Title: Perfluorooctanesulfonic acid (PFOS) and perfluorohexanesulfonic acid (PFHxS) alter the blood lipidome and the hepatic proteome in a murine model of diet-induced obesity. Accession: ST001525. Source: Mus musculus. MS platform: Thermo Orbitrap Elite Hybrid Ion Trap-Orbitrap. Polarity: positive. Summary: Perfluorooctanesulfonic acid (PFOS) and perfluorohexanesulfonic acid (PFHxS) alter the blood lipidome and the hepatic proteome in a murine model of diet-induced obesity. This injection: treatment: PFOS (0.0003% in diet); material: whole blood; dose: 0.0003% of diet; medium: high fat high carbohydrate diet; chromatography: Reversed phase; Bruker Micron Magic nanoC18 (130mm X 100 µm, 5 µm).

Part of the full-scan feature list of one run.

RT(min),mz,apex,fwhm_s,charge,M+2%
40.08,554.175,1.8e4,48,-,-
40.08,760.199,1.6e4,77,-,-
40.08,367.992,1.6e4,69,1,-
40.08,431.069,1.5e4,66,1,-
40.08,765.155,1.2e4,49,1,-
40.08,579.104,1.2e4,70,1,-
40.08,709.147,1.0e4,43,1,-
40.08,397.079,9.0e3,45,1,-
40.08,637.107,9.0e3,49,1,30
40.08,781.186,8.0e3,48,-,-
40.08,628.193,7.6e3,65,1,-
40.08,762.197,7.5e3,40,1,-
40.08,850.250,7.4e3,49,-,-
40.08,776.231,7.2e3,31,-,-
40.08,593.156,7.2e3,68,-,-
40.08,708.168,7.0e3,49,-,-
40.08,702.212,6.6e3,39,1,27
40.08,374.102,6.5e3,17,-,-
40.08,565.053,6.1e3,63,1,27
40.08,464.131,5.5e3,69,-,-
40.08,605.135,5.4e3,78,-,-
40.08,568.338,5.1e3,39,1,-
40.08,537.148,5.1e3,13,-,-
40.08,667.175,5.1e3,55,1,-
40.08,659.395,4.6e3,14,-,-
40.08,608.987,4.6e3,55,-,-
40.08,852.248,4.2e3,35,-,-
40.08,610.183,4.2e3,41,-,-
40.08,783.185,4.0e3,52,1,-
40.08,556.172,3.8e3,71,-,-
40.08,924.268,3.6e3,39,-,-
40.08,552.018,3.5e3,38,-,-
40.08,639.071,3.5e3,74,1,-
40.08,547.094,3.3e3,52,1,-
40.08,536.164,3.1e3,85,-,-
40.08,596.136,3.0e3,72,-,-
40.08,697.058,2.9e3,72,-,-
40.08,494.323,2.8e3,37,-,-
40.08,778.229,2.7e3,32,1,-
40.08,908.237,2.7e3,25,-,-
40.08,652.144,2.6e3,71,-,-
40.08,762.599,2.5e3,21,-,-
40.08,595.154,2.4e3,59,-,-
40.08,615.370,2.4e3,10,-,-
40.08,639.627,2.4e3,72,1,-
40.08,395.099,2.4e3,51,-,-
40.08,783.166,2.3e3,21,1,-
40.08,1075.305,2.3e3,54,-,-
40.08,713.106,2.3e3,51,-,-
40.08,619.096,2.3e3,69,-,-
40.08,480.157,2.2e3,17,-,-
40.08,400.005,2.2e3,19,-,-
40.08,637.414,2.2e3,14,-,-
40.08,354.650,2.2e3,35,-,-
40.08,402.358,2.1e3,41,-,-
40.08,441.104,2.0e3,70,-,-
40.08,355.487,1.9e3,21,-,-
40.08,355.479,1.9e3,34,-,-
40.08,355.370,1.8e3,48,-,-
40.08,834.218,1.8e3,46,-,-
40.08,369.336,1.8e3,53,-,-
40.08,515.122,1.8e3,40,-,-
40.08,820.208,1.7e3,19,-,-
40.08,354.774,1.7e3,15,-,-
40.08,801.160,1.6e3,41,-,-
40.08,455.065,1.6e3,44,-,-
40.08,520.339,1.6e3,44,-,-
40.08,550.328,1.6e3,51,-,-
40.08,727.161,1.5e3,44,-,-
40.08,355.400,1.5e3,80,-,-
40.08,354.617,1.5e3,40,-,-
40.08,493.032,1.4e3,21,-,-
40.08,607.133,1.3e3,48,-,-
40.08,476.040,1.3e3,48,-,-
40.08,625.019,1.3e3,24,-,-
40.08,545.115,1.2e3,61,-,-
40.08,622.077,1.2e3,17,-,-
40.08,836.217,1.2e3,19,-,-
40.08,493.013,1.2e3,68,-,-
40.08,982.255,1.2e3,30,-,-
40.08,551.001,1.2e3,30,-,-
40.08,524.114,1.2e3,19,-,-
40.08,443.334,1.2e3,46,-,-
40.08,581.084,1.2e3,74,-,-
40.08,355.594,1.1e3,35,-,-
40.08,785.145,1.1e3,19,-,-
40.08,355.551,1.1e3,31,-,-
40.08,712.126,1.0e3,30,-,-
40.08,354.787,1.0e3,28,-,-
40.15,521.117,1.5e4,21,-,-
40.15,931.222,1.9e3,32,-,-
40.15,354.763,1.1e3,62,-,-
40.15,355.567,1.0e3,26,-,-
40.20,707.453,1.9e3,18,-,-
40.20,354.681,1.0e3,27,-,-
40.26,663.428,1.7e3,21,-,-
40.26,407.201,1.6e3,21,-,-
40.30,619.401,2.4e3,21,-,-
40.30,354.684,1.3e3,54,-,-
40.30,457.044,1.2e3,23,-,-
40.30,442.011,1.0e3,78,-,-
40.32,369.125,7.2e3,12,1,-
40.32,711.145,3.6e3,45,1,-
40.32,575.375,2.0e3,25,-,-
40.32,531.348,1.3e3,15,-,-
40.32,355.480,1.0e3,27,-,-
40.32,354.793,9.8e2,27,-,-
40.37,604.404,2.0e3,11,-,-
40.37,354.804,1.8e3,54,-,-
40.37,355.379,1.2e3,89,-,-
40.37,648.431,1.2e3,11,-,-
40.37,609.360,1.0e3,11,-,-
40.40,683.433,1.8e3,16,-,-
40.40,487.323,1.4e3,11,-,-
40.40,354.669,1.2e3,65,-,-
40.40,678.477,1.2e3,11,-,-
40.40,354.637,1.1e3,20,-,-
40.40,354.756,1.1e3,19,-,-
40.40,634.450,1.0e3,12,-,-
40.40,354.723,9.6e2,19,-,-
40.44,522.117,5.8e3,12,-,-
40.44,523.114,4.1e3,12,1,-
40.44,560.378,1.7e3,12,-,-
40.44,477.281,1.6e3,16,-,-
40.44,521.308,1.5e3,16,-,-
40.44,443.298,1.5e3,11,-,-
40.44,565.333,1.3e3,19,-,-
40.44,354.697,1.3e3,59,-,-
40.44,399.272,1.1e3,12,-,-
40.44,661.451,1.1e3,11,-,-
40.48,639.406,2.7e3,18,1,-
40.48,433.256,2.7e3,13,-,-
40.48,389.230,1.5e3,9,-,-
40.48,546.399,1.3e3,17,-,-
40.48,355.344,1.1e3,24,-,-
40.48,354.713,1.1e3,52,-,-
40.50,463.130,1.6e4,77,-,-
40.50,595.380,3.9e3,21,1,-
40.50,590.425,1.3e3,19,-,-
40.50,573.398,1.3e3,25,-,-
40.53,551.354,5.2e3,18,1,-
40.53,529.372,1.5e3,16,-,-
40.53,355.467,1.2e3,22,-,-
40.59,354.543,1.5e3,24,-,-
40.59,355.352,1.1e3,26,-,-
40.59,641.069,1.1e3,48,-,-
40.59,354.577,1.1e3,43,-,-
40.59,355.598,9.6e2,42,-,-
40.62,419.277,1.0e4,14,1,-
40.62,463.303,7.9e3,14,1,-
40.62,507.328,6.3e3,17,1,-
40.62,375.250,5.9e3,12,-,-
40.62,485.346,1.2e3,11,-,-
40.62,355.417,1.0e3,43,-,-
40.62,414.091,9.7e2,20,-,-
40.65,425.216,6.4e3,8,-,-
40.65,441.321,1.5e3,15,-,-
40.65,354.726,1.3e3,23,-,-
40.65,354.702,1.2e3,75,-,-
40.65,779.229,9.6e2,23,-,-
40.69,355.506,1.2e3,38,-,-
40.73,354.808,1.3e3,14,-,-
40.73,354.780,1.2e3,52,-,-
40.78,465.127,3.3e3,69,-,-
40.78,354.747,1.0e3,50,-,-
40.84,471.097,3.1e3,64,1,-
40.84,439.125,1.3e3,59,-,-
40.84,355.585,9.5e2,40,-,-
40.89,355.454,1.2e3,19,-,-
40.89,365.114,1.1e3,21,-,-
40.93,383.141,1.2e4,10,-,-
40.93,409.115,1.6e3,21,-,-
40.93,419.201,1.4e3,14,-,-
40.93,355.368,1.4e3,50,-,-
40.93,385.293,1.1e3,31,-,-
40.93,355.430,1.0e3,28,-,-
41.01,354.688,1.7e3,24,-,-
41.01,355.459,1.3e3,29,-,-
41.01,355.490,1.0e3,21,-,-
41.01,355.515,1.0e3,23,-,-
41.08,355.340,1.3e3,27,-,-
41.16,449.113,4.1e3,39,1,-
41.16,355.463,1.9e3,48,-,-
41.20,355.452,1.0e3,59,-,-
41.24,487.360,1.1e3,51,-,-
41.27,758.568,1.3e4,19,-,-
41.27,734.568,6.9e3,19,1,-
41.27,788.615,5.9e3,19,1,-
41.27,639.627,4.6e3,61,-,-
41.27,761.587,4.0e3,19,-,-
41.27,786.600,3.7e3,26,2,-
41.27,753.612,2.8e3,19,-,-
41.27,732.552,2.6e3,23,-,-
41.27,361.031,2.2e3,31,-,-
41.27,467.101,1.9e3,26,-,-
41.27,755.152,1.1e3,56,-,-
41.34,850.250,2.2e4,14,1,64
41.34,667.176,2.1e4,14,1,38
41.34,579.105,2.1e4,21,1,30
41.34,521.118,1.9e4,16,1,21
41.34,1147.325,1.6e4,14,1,58
41.34,799.182,1.6e4,14,1,51
41.34,1072.306,1.6e4,14,1,75
41.34,555.175,1.6e4,25,-,-
41.34,651.144,1.5e4,14,1,33
41.34,776.231,1.4e4,14,1,40
41.34,855.205,1.4e4,14,1,55
41.34,725.163,1.4e4,14,1,28
41.34,1146.324,1.3e4,14,-,-
41.34,637.092,1.2e4,23,-,-
41.34,702.213,1.2e4,14,1,34
41.34,765.155,1.2e4,17,1,36
41.34,653.123,1.1e4,21,1,40
41.34,707.168,1.1e4,19,1,35
41.34,781.187,1.0e4,14,1,44
41.34,556.172,1.0e4,25,1,-
41.34,873.200,9.9e3,14,1,49
41.34,924.268,9.5e3,14,-,-
41.34,925.269,9.2e3,14,1,40
41.34,565.053,8.7e3,21,1,24
41.34,999.287,8.5e3,14,1,54
41.34,709.147,8.3e3,17,-,-
41.34,998.287,8.2e3,14,-,-
41.34,639.071,8.1e3,16,1,31
41.34,908.237,8.0e3,14,1,55
41.34,1021.237,7.6e3,14,1,69
41.34,1077.261,7.4e3,14,1,82
41.34,1152.280,7.4e3,14,1,47
41.34,1096.257,7.3e3,16,1,35
41.34,947.218,7.2e3,14,1,50
41.34,1333.343,6.5e3,17,1,-
41.34,1221.344,6.5e3,16,1,61
41.34,727.142,6.5e3,16,1,46
41.34,1151.280,6.3e3,16,-,-
41.34,713.090,6.1e3,14,1,-
41.34,433.047,6.0e3,21,1,-
41.34,929.224,5.5e3,14,1,56
41.34,1095.257,5.2e3,16,-,-
41.34,1003.243,5.2e3,14,1,70
41.34,1220.343,4.7e3,14,-,-
41.34,982.255,4.7e3,14,1,-
41.34,834.218,4.6e3,14,1,-
41.34,639.089,4.4e3,23,-,-
41.34,875.179,4.1e3,16,1,70
41.34,362.024,4.0e3,23,-,-
41.34,545.079,4.0e3,19,1,-
41.34,605.135,3.9e3,19,1,26
41.34,711.126,3.8e3,19,1,-
41.34,1226.299,3.6e3,10,-,-
41.34,857.184,3.6e3,14,-,-
41.34,507.065,3.6e3,31,-,-
41.34,1294.361,3.5e3,25,1,-
41.34,801.160,3.5e3,16,1,-
41.34,711.111,3.3e3,16,1,54
41.34,529.138,3.2e3,23,-,-
41.34,493.014,3.0e3,25,-,-
41.34,655.103,2.8e3,15,-,-
41.34,764.522,2.8e3,19,-,-
41.34,1225.299,2.8e3,10,-,-
41.34,852.229,2.7e3,13,-,-
41.34,619.098,2.6e3,21,-,-
41.34,913.193,2.5e3,14,-,-
41.34,698.059,2.3e3,26,-,-
41.34,442.011,2.3e3,13,-,-
41.34,549.058,2.2e3,26,-,-
41.34,856.472,2.2e3,30,-,-
41.34,783.166,2.2e3,23,-,-
41.34,949.197,2.1e3,23,-,-
41.34,699.056,2.1e3,21,-,-
41.34,623.076,2.1e3,10,-,-
41.34,981.277,2.1e3,21,-,-
41.34,699.038,2.0e3,27,-,-
41.34,771.077,1.9e3,21,-,-
41.34,603.157,1.9e3,23,-,-
41.34,790.537,1.8e3,16,-,-
41.34,621.113,1.4e3,33,-,-
41.34,488.126,1.4e3,16,-,-
41.34,476.039,1.4e3,17,-,-
41.34,502.141,1.4e3,19,-,-
41.34,787.126,1.3e3,38,-,-
41.41,433.065,5.6e3,21,1,-
41.41,432.067,5.6e3,15,-,-
41.41,491.034,5.2e3,21,1,29
41.41,523.096,2.2e3,15,-,-
41.48,369.122,1.5e4,15,1,-
41.48,369.352,8.4e3,15,1,-
41.48,375.077,8.1e3,24,-,-
41.48,374.079,7.9e3,31,-,-
41.48,409.115,5.4e3,23,-,-
41.48,395.063,3.8e3,21,-,-
41.48,536.164,3.2e3,23,-,-
41.48,355.406,3.1e3,26,-,-
41.48,383.101,3.0e3,61,-,-
41.48,389.112,2.8e3,26,-,-
41.48,354.659,2.4e3,38,-,-
41.48,354.784,2.3e3,14,-,-
41.48,355.339,2.2e3,46,-,-
41.48,355.427,2.1e3,11,-,-
41.48,354.799,2.1e3,21,-,-
41.48,355.379,2.1e3,28,-,-
41.48,414.063,2.1e3,31,-,-
41.48,595.583,2.0e3,23,-,-
41.48,435.079,1.7e3,26,-,-
41.48,355.391,1.6e3,38,-,-
41.48,427.128,1.6e3,19,-,-
41.48,535.006,1.4e3,48,-,-
41.48,415.357,1.3e3,42,-,-
41.48,553.018,1.2e3,30,-,-
41.52,354.191,4.1e3,30,-,-
41.52,354.764,2.6e3,21,-,-
41.52,354.720,2.4e3,17,-,-
41.52,354.674,2.3e3,36,-,-
41.52,355.372,1.7e3,43,-,-
41.52,577.089,1.4e3,58,-,-
41.52,355.415,1.1e3,41,-,-
41.64,354.700,1.5e3,33,-,-
41.64,354.655,1.5e3,29,-,-
41.64,354.595,1.2e3,36,-,-
41.69,581.241,2.1e4,13,1,-
41.69,525.179,6.6e3,13,-,-
41.69,385.293,3.8e3,13,-,-
41.69,355.465,3.5e3,17,-,-
41.69,354.684,3.4e3,20,-,-
41.69,355.495,2.8e3,19,-,-
41.69,355.599,2.7e3,20,-,-
41.69,354.759,2.6e3,25,-,-
41.69,354.663,2.5e3,25,-,-
41.69,473.344,2.5e3,10,-,-
41.69,354.639,2.5e3,19,-,-
41.69,354.693,2.5e3,23,-,-
41.69,355.621,2.3e3,13,-,-
41.69,354.766,2.2e3,17,-,-
41.69,640.631,2.1e3,61,-,-
41.69,453.140,2.1e3,48,-,-
41.69,354.710,2.1e3,20,-,-
41.69,355.385,2.0e3,13,-,-
41.69,439.203,1.9e3,54,-,-
41.69,355.432,1.8e3,31,-,-
41.69,684.007,1.8e3,28,-,-
41.69,355.472,1.8e3,27,-,-
41.69,354.549,1.7e3,44,-,-
41.69,443.334,1.7e3,83,-,-
41.69,355.547,1.7e3,90,-,-
41.69,384.987,1.7e3,35,-,-
41.69,355.660,1.6e3,31,-,-
41.69,458.971,1.3e3,62,-,-
41.69,757.025,1.2e3,20,-,-
41.69,394.405,1.2e3,35,-,-
41.69,517.050,1.1e3,47,-,-
41.69,812.615,1.0e3,29,-,-
41.69,537.966,9.9e2,43,-,-
41.76,411.133,1.4e3,61,-,-
41.87,468.144,2.6e3,20,-,-
41.87,354.753,1.5e3,36,-,-
41.91,411.173,2.6e3,17,-,-
41.91,399.309,2.1e3,11,-,-
41.93,411.097,1.9e3,35,-,-
41.93,355.538,1.6e3,14,-,-
41.93,355.563,1.4e3,17,-,-
41.93,355.552,1.4e3,29,-,-
41.93,487.360,9.8e2,23,-,-
42.10,373.103,1.4e4,19,-,-
42.10,354.191,2.6e3,20,-,-
42.10,553.016,1.0e3,31,-,-
42.10,354.348,9.9e2,14,-,-
42.22,425.288,1.1e4,12,1,-
42.34,354.607,2.9e3,8,-,-
42.34,355.504,2.6e3,24,-,-
42.34,354.564,1.7e3,27,-,-
42.34,354.788,1.7e3,65,-,-
42.34,354.640,1.6e3,28,-,-
42.34,355.645,1.2e3,26,-,-
42.34,390.112,1.2e3,28,-,-
42.34,356.600,1.1e3,21,-,-
42.38,354.583,1.8e3,36,-,-
42.38,354.613,1.5e3,48,-,-
42.38,391.109,9.7e2,19,-,-
42.43,628.193,1.8e4,11,1,-
42.43,433.089,7.3e3,32,-,-
42.43,355.332,4.6e3,22,-,-
42.43,355.460,4.0e3,11,-,-
42.43,355.520,3.6e3,12,-,-
42.43,355.492,3.6e3,12,1,-
42.43,354.623,3.1e3,32,-,-
42.43,355.480,2.9e3,24,1,-
42.43,355.555,2.8e3,27,-,-
42.43,354.618,2.7e3,40,-,-
42.43,638.144,2.5e3,21,-,-
42.43,354.646,2.5e3,31,-,-
42.43,355.400,2.4e3,47,-,-
42.43,354.674,2.3e3,45,-,-
42.43,354.714,2.3e3,29,-,-
42.43,354.778,2.3e3,38,-,-
42.43,355.364,2.1e3,16,-,-
42.43,354.593,2.1e3,16,-,-
42.43,354.514,1.9e3,22,-,-
42.43,356.334,1.9e3,16,-,-
42.43,354.731,1.7e3,68,-,-
42.43,355.651,1.7e3,24,-,-
42.43,354.590,1.6e3,46,-,-
